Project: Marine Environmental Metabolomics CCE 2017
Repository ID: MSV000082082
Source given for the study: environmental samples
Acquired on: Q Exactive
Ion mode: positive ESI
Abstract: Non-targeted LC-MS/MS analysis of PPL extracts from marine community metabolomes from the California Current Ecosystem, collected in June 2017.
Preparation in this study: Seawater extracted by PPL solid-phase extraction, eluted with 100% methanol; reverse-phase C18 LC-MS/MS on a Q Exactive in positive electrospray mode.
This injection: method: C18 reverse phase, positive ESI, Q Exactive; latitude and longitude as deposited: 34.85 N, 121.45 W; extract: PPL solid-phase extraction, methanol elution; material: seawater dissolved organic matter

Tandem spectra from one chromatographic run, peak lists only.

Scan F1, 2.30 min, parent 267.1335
mz:86.0966 int:2
mz:119.0854 int:3
mz:124.0757 int:4
mz:136.0761 int:5
mz:138.0551 int:3
mz:138.0916 int:8
mz:161.0965 int:3
mz:170.0923 int:3
mz:175.0757 int:3
mz:177.1025 int:3
mz:179.0820 int:4
mz:180.1015 int:2
mz:193.0862 int:3
mz:203.0703 int:3
mz:204.1020 int:4
mz:207.1139 int:3
mz:208.0967 int:3
mz:221.0783 int:3
mz:221.0943 int:3
mz:221.1312 int:6
mz:222.1129 int:5
mz:231.1145 int:5
mz:235.1087 int:4
mz:235.1444 int:3
mz:249.0880 int:7
mz:249.1245 int:23
mz:250.1069 int:8
mz:267.1344 int:100

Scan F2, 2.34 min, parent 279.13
mz:107.0857 int:4
mz:124.0758 int:13
mz:145.0652 int:5
mz:149.0238 int:10
mz:158.0807 int:10
mz:159.0841 int:19
mz:161.0962 int:5
mz:163.0867 int:12
mz:174.0916 int:4
mz:187.0741 int:4
mz:189.1037 int:5
mz:202.1073 int:4
mz:216.1018 int:13
mz:217.0986 int:4
mz:219.1150 int:17
mz:229.0968 int:18
mz:233.0930 int:9
mz:233.1321 int:16
mz:234.1126 int:9
mz:235.1077 int:5
mz:235.1442 int:16
mz:244.0969 int:8
mz:247.1077 int:31
mz:261.0874 int:32
mz:261.1232 int:100
mz:261.1499 int:5
mz:262.1074 int:21
mz:262.1442 int:11

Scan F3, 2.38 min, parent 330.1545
mz:93.0713 int:5
mz:95.0505 int:5
mz:95.0870 int:6
mz:107.0870 int:8
mz:108.0822 int:5
mz:112.0408 int:6
mz:119.0856 int:11
mz:121.1011 int:8
mz:130.0500 int:7
mz:147.0805 int:7
mz:148.0605 int:21
mz:152.0706 int:10
mz:161.0960 int:6
mz:174.1277 int:7
mz:175.1118 int:8
mz:192.1018 int:7
mz:198.0760 int:5
mz:200.0917 int:20
mz:202.1227 int:31
mz:203.1069 int:9
mz:220.1334 int:26
mz:230.1177 int:16
mz:248.1281 int:75
mz:266.1386 int:80
mz:276.1227 int:23
mz:294.1332 int:49
mz:312.1436 int:100
mz:330.1526 int:50

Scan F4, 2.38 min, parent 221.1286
mz:105.0700 int:1
mz:131.0602 int:1
mz:138.0794 int:1
mz:143.0338 int:1
mz:146.0840 int:4
mz:147.0804 int:1
mz:160.0997 int:1
mz:161.0961 int:1
mz:163.0871 int:2
mz:164.0945 int:3
mz:175.0509 int:1
mz:175.0749 int:1
mz:175.0877 int:1
mz:175.1234 int:12
mz:176.1063 int:1
mz:177.0661 int:1
mz:177.1017 int:2
mz:177.1387 int:1
mz:188.0938 int:1
mz:193.0610 int:4
mz:193.0978 int:1
mz:193.1342 int:3
mz:203.0459 int:1
mz:203.0812 int:1
mz:203.1181 int:29
mz:221.1288 int:100

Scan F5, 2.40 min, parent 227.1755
mz:79.0544 int:2
mz:96.0808 int:18
mz:97.0648 int:1
mz:113.1073 int:4
mz:114.0914 int:13
mz:115.0755 int:1
mz:209.1649 int:23
mz:227.1755 int:100

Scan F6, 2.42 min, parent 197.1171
mz:93.0699 int:6
mz:95.0492 int:100
mz:95.0854 int:3
mz:97.0649 int:3
mz:99.0441 int:6
mz:105.0698 int:2
mz:107.0856 int:3
mz:109.0647 int:2
mz:109.1012 int:9
mz:113.0597 int:3
mz:119.0856 int:11
mz:133.1012 int:21
mz:135.1169 int:3
mz:137.0962 int:12
mz:139.0755 int:7
mz:141.0546 int:99
mz:151.1118 int:4
mz:161.0963 int:5
mz:179.1063 int:21
mz:197.1173 int:10

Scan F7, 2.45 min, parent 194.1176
mz:84.0809 int:1
mz:86.0967 int:3
mz:106.0646 int:1
mz:107.0490 int:2
mz:120.0809 int:2
mz:124.0508 int:1
mz:134.0602 int:2
mz:134.0965 int:5
mz:135.0441 int:34
mz:136.0755 int:1
mz:148.0753 int:2
mz:148.1118 int:2
mz:161.1282 int:1
mz:162.0553 int:1
mz:162.0914 int:14
mz:166.0865 int:3
mz:170.9731 int:2
mz:176.0695 int:3
mz:176.1071 int:8
mz:176.1437 int:1
mz:181.0724 int:2
mz:194.1178 int:100

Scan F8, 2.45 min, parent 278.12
mz:98.0600 int:3
mz:148.0971 int:2
mz:158.0814 int:100
mz:204.0866 int:7
mz:232.1337 int:3
mz:260.1283 int:4

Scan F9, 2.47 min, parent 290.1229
mz:84.0445 int:4
mz:86.0963 int:2
mz:96.0444 int:6
mz:98.0601 int:7
mz:109.0288 int:3
mz:126.0550 int:19
mz:138.0550 int:100
mz:144.0656 int:20
mz:168.0656 int:19
mz:186.0761 int:12

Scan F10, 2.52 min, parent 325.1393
mz:109.0651 int:4
mz:122.0714 int:5
mz:124.0757 int:7
mz:140.0711 int:9
mz:145.1012 int:4
mz:163.0756 int:4
mz:173.0962 int:4
mz:187.0758 int:4
mz:190.1230 int:4
mz:205.0861 int:5
mz:218.1171 int:7
mz:220.0972 int:5
mz:235.1450 int:5
mz:246.1129 int:5
mz:261.1197 int:7
mz:262.1079 int:9
mz:263.1399 int:6
mz:265.1177 int:7
mz:275.1027 int:5
mz:279.1333 int:17
mz:289.1148 int:10
mz:290.1025 int:5
mz:293.1136 int:10
mz:293.1600 int:7
mz:307.0899 int:10
mz:307.1283 int:47
mz:308.1108 int:12
mz:325.1399 int:100

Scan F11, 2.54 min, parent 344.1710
mz:80.0496 int:11
mz:102.0550 int:9
mz:123.0807 int:8
mz:126.0550 int:13
mz:166.0862 int:14
mz:170.0452 int:8
mz:174.1277 int:12
mz:190.1229 int:8
mz:202.1228 int:65
mz:206.1176 int:16
mz:212.0562 int:13
mz:212.0910 int:12
mz:214.1073 int:11
mz:220.1340 int:13
mz:230.1181 int:17
mz:234.1491 int:7
mz:248.1283 int:12
mz:262.1436 int:67
mz:266.1385 int:7
mz:280.0872 int:7
mz:280.1541 int:66
mz:308.1137 int:8
mz:308.1494 int:46
mz:309.0971 int:8
mz:326.0867 int:8
mz:326.1259 int:7
mz:326.1602 int:100
mz:344.1730 int:97

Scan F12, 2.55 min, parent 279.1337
mz:86.0967 int:2
mz:127.0391 int:2
mz:145.1011 int:2
mz:147.0805 int:2
mz:163.0870 int:5
mz:173.0964 int:2
mz:202.1230 int:5
mz:203.1192 int:3
mz:205.0989 int:2
mz:216.1019 int:1
mz:217.0977 int:2
mz:217.1333 int:1
mz:218.1181 int:2
mz:219.1154 int:3
mz:229.0975 int:13
mz:230.1184 int:1
mz:233.1305 int:7
mz:234.1123 int:3
mz:235.1077 int:2
mz:235.1450 int:3
mz:243.1129 int:2
mz:247.1079 int:16
mz:261.0867 int:4
mz:261.1235 int:20
mz:261.1600 int:2
mz:262.1073 int:4
mz:262.1440 int:7
mz:279.1352 int:100

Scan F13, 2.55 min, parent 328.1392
mz:93.0701 int:7
mz:95.0858 int:7
mz:111.0805 int:10
mz:145.1014 int:7
mz:147.0802 int:9
mz:152.0710 int:10
mz:159.0805 int:14
mz:173.0962 int:48
mz:177.0905 int:10
mz:191.1069 int:6
mz:200.1075 int:19
mz:201.0914 int:22
mz:203.1071 int:13
mz:218.1179 int:16
mz:219.1015 int:17
mz:237.1119 int:8
mz:246.1122 int:21
mz:247.0963 int:6
mz:264.0883 int:7
mz:264.1229 int:28
mz:282.0980 int:8
mz:282.1344 int:6
mz:292.0828 int:7
mz:292.1182 int:27
mz:310.0919 int:14
mz:310.1278 int:100
mz:310.1638 int:9
mz:328.1378 int:45

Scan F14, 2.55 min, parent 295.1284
mz:86.0966 int:26
mz:120.0809 int:12
mz:121.0842 int:3
mz:136.0758 int:4
mz:161.0961 int:4
mz:189.0911 int:3
mz:190.0863 int:4
mz:205.0981 int:4
mz:206.1180 int:4
mz:220.9572 int:3
mz:231.1126 int:11
mz:232.0967 int:4
mz:233.0938 int:7
mz:233.1287 int:4
mz:235.1095 int:5
mz:249.1263 int:9
mz:250.1078 int:4
mz:251.1397 int:3
mz:259.1057 int:4
mz:260.0921 int:3
mz:262.9676 int:5
mz:263.1029 int:8
mz:263.1385 int:4
mz:277.0816 int:5
mz:277.1178 int:35
mz:277.1542 int:7
mz:278.1028 int:6
mz:295.1291 int:100

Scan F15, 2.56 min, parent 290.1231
mz:84.0446 int:4
mz:96.0444 int:6
mz:98.0602 int:6
mz:109.0285 int:2
mz:126.0550 int:18
mz:138.0551 int:100
mz:144.0656 int:21
mz:168.0657 int:18
mz:186.0762 int:12

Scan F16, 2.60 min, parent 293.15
mz:85.0286 int:2
mz:86.0965 int:2
mz:100.0758 int:2
mz:124.0758 int:2
mz:125.0598 int:3
mz:139.0753 int:2
mz:149.0964 int:1
mz:157.0862 int:20
mz:187.1116 int:2
mz:203.1177 int:1
mz:204.1022 int:2
mz:205.0989 int:3
mz:216.1232 int:9
mz:231.1495 int:3
mz:233.0924 int:2
mz:233.1287 int:2
mz:234.1129 int:2
mz:247.1072 int:4
mz:247.1452 int:10
mz:248.1288 int:2
mz:249.1239 int:3
mz:257.1283 int:2
mz:261.1236 int:5
mz:265.1183 int:2
mz:275.1023 int:7
mz:275.1389 int:17
mz:276.1234 int:2
mz:293.1505 int:100

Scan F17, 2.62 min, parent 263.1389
mz:84.0811 int:1
mz:86.0965 int:1
mz:105.0699 int:1
mz:158.0970 int:1
mz:174.0914 int:1
mz:176.1074 int:1
mz:189.1042 int:2
mz:202.1236 int:1
mz:203.1189 int:4
mz:213.1022 int:2
mz:217.0975 int:2
mz:217.1351 int:5
mz:218.1181 int:1
mz:219.1153 int:1
mz:219.1498 int:2
mz:227.0828 int:2
mz:227.1180 int:2
mz:231.0763 int:1
mz:231.1131 int:28
mz:245.0921 int:7
mz:245.1286 int:17
mz:246.1135 int:2
mz:246.1482 int:3
mz:263.1396 int:100

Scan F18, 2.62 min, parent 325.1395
mz:124.0756 int:5
mz:140.0708 int:18
mz:159.0806 int:5
mz:173.0963 int:6
mz:189.0910 int:5
mz:191.1066 int:6
mz:205.0839 int:7
mz:215.1069 int:5
mz:218.1184 int:5
mz:234.1129 int:5
mz:246.1125 int:6
mz:247.0986 int:5
mz:247.1071 int:5
mz:261.1207 int:9
mz:262.1073 int:10
mz:265.1170 int:8
mz:275.1027 int:6
mz:279.1327 int:14
mz:280.1178 int:7
mz:289.1152 int:12
mz:290.1024 int:8
mz:293.1129 int:14
mz:293.1534 int:5
mz:307.0903 int:13
mz:307.1279 int:52
mz:307.1665 int:6
mz:308.1119 int:16
mz:325.1393 int:100

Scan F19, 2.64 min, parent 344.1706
mz:80.0512 int:7
mz:95.0872 int:6
mz:123.0823 int:7
mz:126.0568 int:8
mz:166.0863 int:12
mz:170.0449 int:10
mz:174.1278 int:12
mz:175.1117 int:7
mz:181.1096 int:6
mz:190.1228 int:7
mz:202.1228 int:69
mz:203.1067 int:7
mz:206.1177 int:19
mz:212.0558 int:14
mz:212.0911 int:12
mz:214.1069 int:10
mz:220.1333 int:13
mz:230.1178 int:15
mz:234.1487 int:8
mz:248.1279 int:14
mz:262.1437 int:72
mz:276.1237 int:6
mz:280.1541 int:65
mz:290.1384 int:7
mz:298.1643 int:9
mz:308.1487 int:48
mz:326.1599 int:100
mz:344.1707 int:90

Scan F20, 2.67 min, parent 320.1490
mz:84.0446 int:1
mz:86.0967 int:1
mz:95.0491 int:1
mz:96.0807 int:2
mz:120.0810 int:1
mz:124.0759 int:1
mz:136.0756 int:1
mz:202.1223 int:5
mz:202.1592 int:2
mz:228.1033 int:1
mz:230.1195 int:1
mz:230.1541 int:34
mz:231.1135 int:1
mz:240.1385 int:3
mz:246.1491 int:4
mz:248.1277 int:1
mz:256.1346 int:2
mz:258.1487 int:13
mz:274.1066 int:2
mz:274.1461 int:1
mz:275.1038 int:1
mz:276.1599 int:7
mz:302.1065 int:3
mz:302.1414 int:5
mz:302.1760 int:2
mz:303.0993 int:2
mz:303.1343 int:3
mz:320.1502 int:100

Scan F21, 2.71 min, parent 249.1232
mz:158.0968 int:2
mz:160.0757 int:3
mz:161.0794 int:5
mz:178.1062 int:3
mz:188.0941 int:4
mz:203.1188 int:8
mz:216.0897 int:7
mz:231.1131 int:100
mz:232.0972 int:4
mz:249.1237 int:81

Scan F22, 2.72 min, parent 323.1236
mz:84.0809 int:2
mz:86.0967 int:2
mz:101.0599 int:2
mz:124.0757 int:3
mz:173.0966 int:3
mz:231.0766 int:2
mz:234.1125 int:3
mz:245.0918 int:2
mz:245.1283 int:2
mz:247.1076 int:2
mz:249.1237 int:2
mz:255.0770 int:4
mz:259.0703 int:3
mz:259.1037 int:3
mz:260.0920 int:2
mz:261.1232 int:4
mz:263.1019 int:4
mz:273.0869 int:9
mz:277.1172 int:8
mz:277.1534 int:2
mz:279.1343 int:3
mz:287.1024 int:22
mz:291.0977 int:31
mz:291.1332 int:4
mz:305.1125 int:35
mz:305.1491 int:10
mz:306.0975 int:3
mz:323.1238 int:100

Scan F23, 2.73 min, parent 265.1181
mz:86.0966 int:6
mz:119.0855 int:2
mz:128.0707 int:3
mz:136.0755 int:2
mz:146.0813 int:5
mz:156.0654 int:5
mz:159.0804 int:2
mz:176.1076 int:3
mz:188.0921 int:7
mz:192.1019 int:4
mz:201.1027 int:2
mz:203.1186 int:3
mz:204.1017 int:3
mz:205.0984 int:2
mz:219.1154 int:5
mz:220.0975 int:2
mz:220.1322 int:3
mz:221.1288 int:23
mz:229.0976 int:34
mz:230.0813 int:2
mz:233.0930 int:5
mz:233.1281 int:2
mz:234.0762 int:9
mz:247.1080 int:63
mz:247.1442 int:15
mz:248.0915 int:12
mz:248.1277 int:4
mz:265.1188 int:100

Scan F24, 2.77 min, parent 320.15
mz:96.0807 int:2
mz:136.0760 int:1
mz:202.1226 int:5
mz:202.1584 int:3
mz:216.1022 int:1
mz:230.1173 int:1
mz:230.1541 int:49
mz:240.1380 int:3
mz:246.1488 int:9
mz:248.1290 int:2
mz:256.1338 int:2
mz:258.1488 int:18
mz:276.1596 int:8
mz:302.1092 int:4
mz:302.1413 int:4
mz:302.1764 int:1
mz:303.1337 int:1
mz:320.1497 int:100

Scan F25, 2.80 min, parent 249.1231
mz:188.0942 int:4
mz:203.1185 int:7
mz:216.0896 int:7
mz:231.1130 int:100
mz:232.0971 int:2
mz:249.1235 int:63

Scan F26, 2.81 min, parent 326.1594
mz:80.0497 int:8
mz:88.0394 int:21
mz:95.0855 int:6
mz:126.0550 int:9
mz:152.0707 int:9
mz:170.0452 int:6
mz:174.1276 int:6
mz:175.1116 int:7
mz:192.1014 int:7
mz:202.1227 int:22
mz:203.1062 int:6
mz:206.1171 int:6
mz:214.1064 int:6
mz:220.1333 int:18
mz:227.1390 int:10
mz:230.1172 int:12
mz:248.1280 int:48
mz:262.1066 int:8
mz:262.1433 int:7
mz:266.1389 int:22
mz:280.1190 int:7
mz:280.1541 int:20
mz:290.1032 int:9
mz:290.1339 int:8
mz:308.1134 int:22
mz:308.1491 int:36
mz:308.1857 int:7
mz:326.1606 int:100

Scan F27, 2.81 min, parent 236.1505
mz:84.0809 int:7
mz:86.0966 int:17
mz:89.0710 int:8
mz:105.0449 int:14
mz:114.0552 int:11
mz:115.0866 int:10
mz:123.0553 int:9
mz:124.0757 int:8
mz:130.0652 int:8
mz:135.0553 int:26
mz:143.0816 int:8
mz:148.0757 int:25
mz:176.0713 int:6
mz:176.0906 int:7
mz:176.1190 int:46
mz:177.1024 int:97
mz:190.0866 int:6
mz:190.1226 int:8
mz:194.1166 int:6
mz:205.0970 int:7
mz:208.0610 int:12
mz:208.0957 int:10
mz:218.0819 int:15
mz:218.1174 int:24
mz:218.1547 int:7
mz:219.1244 int:100
mz:223.1081 int:12
mz:236.1471 int:87

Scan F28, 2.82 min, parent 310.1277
mz:88.0396 int:12
mz:95.0857 int:9
mz:111.0805 int:10
mz:124.1122 int:30
mz:145.1014 int:12
mz:152.0706 int:9
mz:159.0805 int:14
mz:173.0962 int:47
mz:177.0910 int:17
mz:191.1065 int:8
mz:192.1019 int:7
mz:200.1069 int:15
mz:201.0910 int:21
mz:218.1178 int:9
mz:219.1015 int:14
mz:228.1025 int:8
mz:232.0962 int:10
mz:236.0913 int:8
mz:237.1125 int:7
mz:246.1116 int:20
mz:250.1447 int:10
mz:264.0883 int:8
mz:264.1233 int:22
mz:274.1081 int:9
mz:292.0811 int:21
mz:292.1187 int:33
mz:292.1557 int:10
mz:310.1287 int:100

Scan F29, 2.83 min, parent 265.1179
mz:84.0810 int:3
mz:86.0967 int:4
mz:114.0549 int:2
mz:120.0807 int:3
mz:124.0753 int:3
mz:128.0708 int:7
mz:146.0813 int:10
mz:156.0657 int:9
mz:159.1171 int:2
mz:174.0918 int:2
mz:175.0865 int:3
mz:176.1077 int:3
mz:188.0919 int:18
mz:191.1180 int:2
mz:203.1182 int:2
mz:205.0982 int:3
mz:219.1165 int:4
mz:220.0957 int:2
mz:221.1293 int:2
mz:229.0979 int:20
mz:233.0929 int:5
mz:233.1283 int:5
mz:237.1238 int:4
mz:247.1080 int:41
mz:247.1443 int:18
mz:248.0918 int:5
mz:248.1282 int:3
mz:265.1187 int:100

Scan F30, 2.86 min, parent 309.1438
mz:116.0705 int:4
mz:120.0809 int:29
mz:123.0796 int:3
mz:124.0758 int:4
mz:136.0755 int:3
mz:161.0967 int:3
mz:162.0763 int:12
mz:173.0960 int:3
mz:189.0892 int:3
mz:204.1027 int:3
mz:231.1130 int:3
mz:245.1276 int:3
mz:246.1125 int:6
mz:247.1449 int:4
mz:249.1240 int:3
mz:259.1077 int:3
mz:263.1010 int:3
mz:263.1382 int:7
mz:264.1239 int:3
mz:273.1212 int:6
mz:274.1068 int:4
mz:277.0826 int:3
mz:277.1181 int:7
mz:291.0966 int:11
mz:291.1332 int:30
mz:292.0822 int:4
mz:292.1181 int:11
mz:309.1444 int:100

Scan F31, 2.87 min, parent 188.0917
mz:82.0289 int:5
mz:84.0445 int:5
mz:84.0809 int:2
mz:86.0602 int:18
mz:87.0441 int:2
mz:96.0444 int:13
mz:98.0603 int:2
mz:101.0597 int:6
mz:110.0601 int:2
mz:111.0443 int:4
mz:114.0550 int:43
mz:115.0392 int:2
mz:128.0707 int:100
mz:129.0547 int:11
mz:135.0679 int:16
mz:142.0862 int:7
mz:144.0808 int:2
mz:146.0603 int:6
mz:146.0813 int:81
mz:152.0932 int:4
mz:156.0656 int:46
mz:170.0275 int:2
mz:170.0603 int:2
mz:170.0813 int:5
mz:188.0911 int:10

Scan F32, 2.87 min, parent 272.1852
mz:79.0544 int:2
mz:81.0701 int:2
mz:84.0810 int:3
mz:86.0603 int:1
mz:86.0965 int:2
mz:91.0544 int:2
mz:93.0699 int:3
mz:95.0492 int:1
mz:95.0855 int:2
mz:100.0758 int:1
mz:105.0698 int:2
mz:107.0855 int:2
mz:114.0915 int:2
mz:119.0858 int:1
mz:128.1070 int:34
mz:131.0860 int:1
mz:142.1229 int:2
mz:173.1328 int:1
mz:182.1179 int:1
mz:208.0959 int:2
mz:208.1694 int:2
mz:210.1850 int:2
mz:226.1797 int:2
mz:236.1644 int:14
mz:240.0862 int:1
mz:254.1041 int:2
mz:254.1750 int:18
mz:272.1864 int:100

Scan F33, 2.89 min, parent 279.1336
mz:86.0967 int:2
mz:119.0854 int:2
mz:120.0809 int:2
mz:124.0758 int:3
mz:145.1013 int:2
mz:159.0807 int:2
mz:161.0962 int:2
mz:162.0915 int:2
mz:173.0954 int:3
mz:177.1026 int:2
mz:187.1116 int:2
mz:188.1077 int:2
mz:190.1234 int:4
mz:202.1231 int:2
mz:215.1062 int:2
mz:216.1024 int:2
mz:219.1160 int:3
mz:229.0977 int:3
mz:233.1312 int:5
mz:234.1123 int:3
mz:235.1440 int:3
mz:247.1080 int:7
mz:261.0872 int:3
mz:261.1231 int:21
mz:261.1562 int:2
mz:262.1071 int:5
mz:262.1443 int:2
mz:279.1345 int:100

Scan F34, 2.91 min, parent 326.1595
mz:80.0497 int:9
mz:88.0394 int:32
mz:95.0856 int:7
mz:102.0550 int:6
mz:108.0807 int:6
mz:123.0806 int:7
mz:126.0550 int:10
mz:152.0708 int:9
mz:166.0861 int:5
mz:170.0449 int:7
mz:174.1278 int:8
mz:175.1116 int:6
mz:180.0880 int:18
mz:192.1016 int:9
mz:202.1226 int:33
mz:203.1066 int:8
mz:212.0556 int:8
mz:214.1070 int:10
mz:220.1335 int:21
mz:230.1175 int:13
mz:248.1280 int:65
mz:262.1442 int:6
mz:266.1385 int:33
mz:280.1539 int:21
mz:290.1384 int:7
mz:308.1129 int:9
mz:308.1487 int:43
mz:326.1602 int:100

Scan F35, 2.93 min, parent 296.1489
mz:105.0701 int:4
mz:111.0805 int:3
mz:132.0811 int:4
mz:133.0646 int:3
mz:136.0759 int:4
mz:137.0791 int:3
mz:149.0963 int:15
mz:150.0776 int:5
mz:151.0824 int:4
mz:160.0756 int:4
mz:165.0911 int:16
mz:178.0860 int:4
mz:190.1223 int:3
mz:191.1063 int:9
mz:192.1016 int:7
mz:208.1335 int:10
mz:222.1124 int:3
mz:222.1482 int:3
mz:223.1325 int:3
mz:232.0973 int:3
mz:236.1640 int:3
mz:238.1075 int:11
mz:250.1438 int:26
mz:254.1386 int:3
mz:278.1025 int:8
mz:278.1404 int:7
mz:278.1752 int:7
mz:296.1494 int:100

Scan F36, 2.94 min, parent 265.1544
mz:84.0810 int:2
mz:86.0966 int:3
mz:118.0863 int:2
mz:119.0855 int:2
mz:120.0809 int:64
mz:145.1013 int:2
mz:159.0804 int:2
mz:162.0917 int:2
mz:174.0917 int:3
mz:176.1072 int:2
mz:201.0916 int:2
mz:203.1205 int:2
mz:204.1028 int:2
mz:205.0998 int:3
mz:206.1181 int:2
mz:219.1130 int:5
mz:219.1500 int:10
mz:220.0966 int:3
mz:221.1291 int:2
mz:229.1355 int:4
mz:233.0928 int:6
mz:233.1277 int:4
mz:237.1240 int:3
mz:247.1080 int:17
mz:247.1444 int:34
mz:248.0903 int:3
mz:248.1266 int:3
mz:265.1554 int:100

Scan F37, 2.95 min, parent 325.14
mz:108.0810 int:7
mz:124.0760 int:13
mz:136.0758 int:53
mz:150.0777 int:14
mz:153.1024 int:33
mz:155.0709 int:8
mz:159.0800 int:7
mz:173.0954 int:11
mz:190.1225 int:9
mz:201.0901 int:8
mz:215.1058 int:9
mz:218.1181 int:15
mz:247.1114 int:8
mz:261.1198 int:11
mz:262.1068 int:12
mz:263.1383 int:10
mz:265.1180 int:9
mz:278.1381 int:24
mz:279.1324 int:19
mz:280.1172 int:17
mz:289.1135 int:14
mz:290.1017 int:7
mz:293.1134 int:16
mz:307.0882 int:8
mz:307.1279 int:54
mz:307.1656 int:18
mz:308.1126 int:18
mz:325.1396 int:100

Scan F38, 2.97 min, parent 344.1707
mz:84.0445 int:21
mz:91.0543 int:10
mz:93.0700 int:22
mz:95.0856 int:9
mz:116.0707 int:39
mz:119.0856 int:45
mz:130.0500 int:32
mz:145.0496 int:8
mz:147.0804 int:25
mz:162.0763 int:100
mz:165.0911 int:10
mz:166.0862 int:8
mz:174.1279 int:7
mz:175.1121 int:8
mz:202.1227 int:36
mz:203.1067 int:9
mz:206.1179 int:12
mz:214.1072 int:14
mz:220.1337 int:12
mz:230.1177 int:11
mz:248.1282 int:20
mz:262.1437 int:29
mz:266.1388 int:19
mz:276.1226 int:8
mz:280.1541 int:44
mz:308.1473 int:17
mz:326.1598 int:95
mz:344.1702 int:34

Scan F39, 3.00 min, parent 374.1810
mz:80.0497 int:71
mz:86.0965 int:37
mz:95.0856 int:13
mz:123.0807 int:11
mz:140.0707 int:58
mz:144.0810 int:19
mz:161.0964 int:11
mz:172.1123 int:12
mz:173.0963 int:16
mz:186.0764 int:16
mz:194.1181 int:12
mz:199.1805 int:12
mz:200.1070 int:17
mz:201.0912 int:11
mz:204.1025 int:14
mz:218.1178 int:13
mz:232.1330 int:31
mz:246.1127 int:16
mz:250.1437 int:27
mz:260.1272 int:14
mz:264.1236 int:18
mz:278.1384 int:24
mz:292.1538 int:25
mz:296.1487 int:12
mz:310.1645 int:68
mz:338.1596 int:45
mz:339.1079 int:11
mz:356.1713 int:100

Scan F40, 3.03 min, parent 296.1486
mz:80.0496 int:2
mz:99.0441 int:2
mz:105.0699 int:5
mz:107.0854 int:2
mz:111.0804 int:2
mz:131.0856 int:2
mz:132.0808 int:5
mz:133.0647 int:3
mz:149.0962 int:18
mz:160.0757 int:3
mz:165.0911 int:19
mz:172.1119 int:2
mz:176.1069 int:2
mz:178.0862 int:4
mz:190.1226 int:3
mz:191.1066 int:11
mz:192.1019 int:10
mz:206.0810 int:2
mz:208.1332 int:12
mz:218.1176 int:2
mz:222.1126 int:2
mz:223.1329 int:5
mz:232.1333 int:3
mz:238.1074 int:12
mz:250.1437 int:31
mz:254.1385 int:4
mz:278.1387 int:2
mz:296.1491 int:100

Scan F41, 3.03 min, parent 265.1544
mz:86.0967 int:2
mz:107.0857 int:1
mz:120.0810 int:1
mz:124.0762 int:1
mz:128.0709 int:1
mz:131.0856 int:1
mz:145.1011 int:2
mz:159.0806 int:2
mz:162.0916 int:1
mz:176.1067 int:2
mz:177.1028 int:1
mz:191.0817 int:1
mz:203.1189 int:1
mz:204.1043 int:2
mz:205.0997 int:2
mz:219.1012 int:1
mz:219.1144 int:2
mz:219.1499 int:12
mz:220.0961 int:3
mz:220.1333 int:2
mz:221.1289 int:1
mz:233.0927 int:4
mz:233.1281 int:3
mz:247.1080 int:10
mz:247.1443 int:53
mz:248.0913 int:2
mz:248.1271 int:2
mz:265.1550 int:100

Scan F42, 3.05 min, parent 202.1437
mz:79.0545 int:15
mz:81.0700 int:49
mz:84.0445 int:4
mz:84.0809 int:4
mz:85.0650 int:6
mz:87.0441 int:9
mz:93.0699 int:42
mz:95.0855 int:22
mz:105.0699 int:7
mz:107.0855 int:16
mz:109.1012 int:16
mz:121.0649 int:11
mz:121.1012 int:92
mz:123.1168 int:33
mz:124.1122 int:5
mz:125.0597 int:16
mz:127.1119 int:4
mz:131.0856 int:20
mz:137.0961 int:17
mz:139.1118 int:13
mz:142.1227 int:7
mz:148.1121 int:43
mz:149.0962 int:60
mz:166.1227 int:57
mz:167.1068 int:35
mz:174.0914 int:9
mz:184.1333 int:54
mz:202.1437 int:100

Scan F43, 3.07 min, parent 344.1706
mz:80.0496 int:6
mz:95.0491 int:4
mz:108.0807 int:5
mz:126.0549 int:4
mz:140.0706 int:4
mz:161.0962 int:4
mz:166.0862 int:6
mz:174.1277 int:6
mz:175.1117 int:7
mz:181.1096 int:5
mz:185.0959 int:3
mz:202.1226 int:41
mz:203.1066 int:7
mz:206.1175 int:11
mz:214.1071 int:18
mz:220.1333 int:15
mz:230.1176 int:12
mz:234.1489 int:4
mz:235.1329 int:4
mz:248.1279 int:21
mz:262.1435 int:29
mz:266.1383 int:22
mz:276.1227 int:8
mz:280.1539 int:52
mz:294.1328 int:4
mz:308.1485 int:20
mz:326.1596 int:100
mz:344.1702 int:31

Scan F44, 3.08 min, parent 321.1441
mz:95.0493 int:1
mz:99.0439 int:2
mz:111.0440 int:2
mz:157.1013 int:1
mz:159.1171 int:1
mz:187.1120 int:1
mz:201.0904 int:1
mz:215.1070 int:2
mz:229.0983 int:1
mz:229.1231 int:1
mz:243.1121 int:2
mz:245.1287 int:5
mz:247.1053 int:1
mz:257.1208 int:1
mz:259.1454 int:2
mz:261.1241 int:6
mz:271.1076 int:2
mz:275.0980 int:1
mz:275.1361 int:2
mz:277.1542 int:4
mz:285.1198 int:2
mz:289.0821 int:4
mz:289.1179 int:13
mz:303.0951 int:3
mz:303.1331 int:18
mz:303.1679 int:1
mz:304.1180 int:2
mz:321.1447 int:100

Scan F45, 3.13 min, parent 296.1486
mz:80.0496 int:2
mz:91.0541 int:1
mz:99.0440 int:2
mz:105.0699 int:4
mz:107.0855 int:2
mz:111.0804 int:2
mz:132.0807 int:5
mz:133.0647 int:3
mz:149.0962 int:16
mz:160.0757 int:4
mz:163.1118 int:1
mz:165.0910 int:18
mz:172.1121 int:2
mz:176.1069 int:2
mz:178.0862 int:4
mz:190.1226 int:4
mz:191.1066 int:9
mz:192.1018 int:11
mz:206.0811 int:2
mz:208.1332 int:11
mz:218.1176 int:2
mz:222.1126 int:2
mz:223.1331 int:4
mz:232.1331 int:3
mz:238.1074 int:11
mz:250.1436 int:30
mz:254.1385 int:4
mz:296.1488 int:100

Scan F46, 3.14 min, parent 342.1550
mz:80.0497 int:12
mz:88.0394 int:11
mz:93.0700 int:17
mz:112.0394 int:11
mz:126.0551 int:12
mz:145.1014 int:11
mz:173.0963 int:31
mz:191.1069 int:18
mz:200.1071 int:14
mz:201.0918 int:17
mz:218.1171 int:18
mz:219.1020 int:11
mz:246.1130 int:21
mz:250.1082 int:11
mz:264.1223 int:22
mz:278.1055 int:15
mz:278.1366 int:16
mz:292.1177 int:15
mz:296.1138 int:11
mz:296.1488 int:22
mz:306.0987 int:13
mz:307.1175 int:13
mz:310.0928 int:12
mz:310.1287 int:36
mz:324.1087 int:29
mz:324.1445 int:57
mz:325.1322 int:12
mz:342.1522 int:100

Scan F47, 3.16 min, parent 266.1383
mz:80.0497 int:13
mz:86.0966 int:3
mz:94.0651 int:4
mz:95.0855 int:9
mz:119.0856 int:3
mz:126.0550 int:7
mz:145.1013 int:5
mz:152.0705 int:6
mz:163.0756 int:3
mz:174.0916 int:4
mz:174.1281 int:4
mz:188.1063 int:5
mz:191.1063 int:6
mz:192.1016 int:9
mz:202.1226 int:12
mz:204.1019 int:5
mz:206.0818 int:4
mz:206.1175 int:7
mz:220.0978 int:9
mz:220.1334 int:14
mz:230.0815 int:4
mz:230.1168 int:5
mz:234.0744 int:5
mz:234.1122 int:17
mz:248.0899 int:9
mz:248.1282 int:39
mz:248.1638 int:4
mz:266.1394 int:100

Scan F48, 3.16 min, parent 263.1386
mz:81.0701 int:2
mz:84.0446 int:2
mz:86.0966 int:4
mz:104.0529 int:7
mz:109.0650 int:1
mz:110.0715 int:1
mz:116.0707 int:14
mz:119.0855 int:1
mz:120.0809 int:11
mz:131.0852 int:1
mz:147.0806 int:1
mz:152.0572 int:4
mz:157.1010 int:1
mz:161.0961 int:1
mz:189.0899 int:1
mz:189.1038 int:1
mz:201.1394 int:5
mz:203.0816 int:1
mz:203.1180 int:3
mz:217.0988 int:1
mz:217.1338 int:2
mz:227.1193 int:3
mz:231.0761 int:1
mz:231.1130 int:11
mz:245.0952 int:4
mz:245.1293 int:16
mz:246.1114 int:2
mz:263.1390 int:100

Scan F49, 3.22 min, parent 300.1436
mz:94.0651 int:4
mz:96.0444 int:4
mz:107.0855 int:5
mz:109.1012 int:9
mz:110.0601 int:3
mz:130.0863 int:7
mz:135.0804 int:6
mz:140.0707 int:4
mz:145.1012 int:7
mz:147.1168 int:7
mz:159.0806 int:4
mz:163.1117 int:4
mz:173.0963 int:10
mz:176.1071 int:5
mz:186.0764 int:4
mz:190.1228 int:15
mz:191.1068 int:6
mz:200.1068 int:5
mz:201.0910 int:7
mz:208.0975 int:7
mz:208.1332 int:11
mz:218.1177 int:21
mz:219.1018 int:4
mz:236.1283 int:100
mz:254.1386 int:20
mz:264.1228 int:13
mz:282.1328 int:20
mz:300.1432 int:21

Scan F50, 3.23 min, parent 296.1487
mz:80.0496 int:2
mz:93.0698 int:1
mz:105.0699 int:3
mz:107.0855 int:1
mz:111.0804 int:2
mz:132.0808 int:6
mz:133.0648 int:2
mz:140.0706 int:1
mz:149.0962 int:9
mz:160.0758 int:7
mz:161.0962 int:1
mz:165.0911 int:10
mz:172.1121 int:3
mz:176.1069 int:2
mz:178.0862 int:2
mz:190.1226 int:4
mz:191.1067 int:6
mz:192.1019 int:12
mz:200.1071 int:2
mz:208.1333 int:7
mz:218.1177 int:2
mz:222.1127 int:2
mz:223.1329 int:2
mz:232.1333 int:4
mz:238.1075 int:5
mz:250.1438 int:28
mz:254.1387 int:6
mz:296.1490 int:100

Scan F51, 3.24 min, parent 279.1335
mz:147.0917 int:100
mz:203.1180 int:5
mz:247.1077 int:13
mz:261.1231 int:3
mz:279.1340 int:17
